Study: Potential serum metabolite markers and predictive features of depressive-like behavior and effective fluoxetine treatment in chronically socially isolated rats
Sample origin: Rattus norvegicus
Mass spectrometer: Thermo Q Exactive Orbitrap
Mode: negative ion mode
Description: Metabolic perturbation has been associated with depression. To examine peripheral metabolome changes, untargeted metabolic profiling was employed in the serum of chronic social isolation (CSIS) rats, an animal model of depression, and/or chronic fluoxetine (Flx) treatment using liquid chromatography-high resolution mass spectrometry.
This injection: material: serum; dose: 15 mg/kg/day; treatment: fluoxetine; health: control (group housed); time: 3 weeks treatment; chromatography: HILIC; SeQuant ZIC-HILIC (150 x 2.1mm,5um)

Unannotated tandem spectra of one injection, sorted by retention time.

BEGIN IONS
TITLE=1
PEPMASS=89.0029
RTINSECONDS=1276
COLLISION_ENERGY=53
71.0139 100
87.0094 70
END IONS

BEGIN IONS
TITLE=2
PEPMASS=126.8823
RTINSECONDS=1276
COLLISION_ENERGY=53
60.6012 16
62.0756 19
63.4912 19
75.5311 18
82.9465 100
84.1242 18
106.5262 22
END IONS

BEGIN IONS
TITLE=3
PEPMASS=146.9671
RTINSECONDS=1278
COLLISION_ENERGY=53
60.0815 4
61.9883 100
89.0250 8
102.9502 6
END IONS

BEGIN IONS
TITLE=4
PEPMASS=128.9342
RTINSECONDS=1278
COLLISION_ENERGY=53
53.6228 39
58.6483 45
69.2411 45
71.6043 49
84.9436 100
END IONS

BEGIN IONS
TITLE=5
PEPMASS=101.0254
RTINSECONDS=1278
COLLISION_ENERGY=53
52.8080 79
62.7654 68
63.6239 67
70.0905 67
78.4106 71
91.9768 100
101.0257 80
END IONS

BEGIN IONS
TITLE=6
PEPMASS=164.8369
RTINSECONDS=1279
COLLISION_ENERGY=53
66.0401 35
73.8921 41
93.2003 44
164.8367 100
END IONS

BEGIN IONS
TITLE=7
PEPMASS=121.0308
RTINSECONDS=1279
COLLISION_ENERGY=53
50.6446 11
52.4943 13
56.7884 13
69.3869 15
70.2675 17
94.5522 15
101.5060 14
104.1665 16
121.0310 100
END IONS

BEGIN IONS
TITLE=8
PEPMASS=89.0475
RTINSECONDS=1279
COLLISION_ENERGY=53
71.0138 100
87.0093 75
END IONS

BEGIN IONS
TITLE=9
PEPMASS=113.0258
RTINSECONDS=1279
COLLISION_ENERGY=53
53.8507 9
68.9957 100
85.0302 13
85.4969 10
89.9260 10
100.2282 10
106.8335 11
END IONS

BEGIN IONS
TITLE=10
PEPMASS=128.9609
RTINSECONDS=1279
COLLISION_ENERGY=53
54.0631 50
72.1950 66
80.8060 63
84.9437 100
87.4562 54
124.0485 71
END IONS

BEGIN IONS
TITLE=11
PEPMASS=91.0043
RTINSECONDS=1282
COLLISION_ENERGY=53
51.0566 75
59.7936 80
84.4551 82
86.3958 100
END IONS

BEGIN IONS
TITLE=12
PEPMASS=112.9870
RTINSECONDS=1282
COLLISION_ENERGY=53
53.1499 9
57.4561 8
61.3635 8
68.9958 100
91.9745 11
END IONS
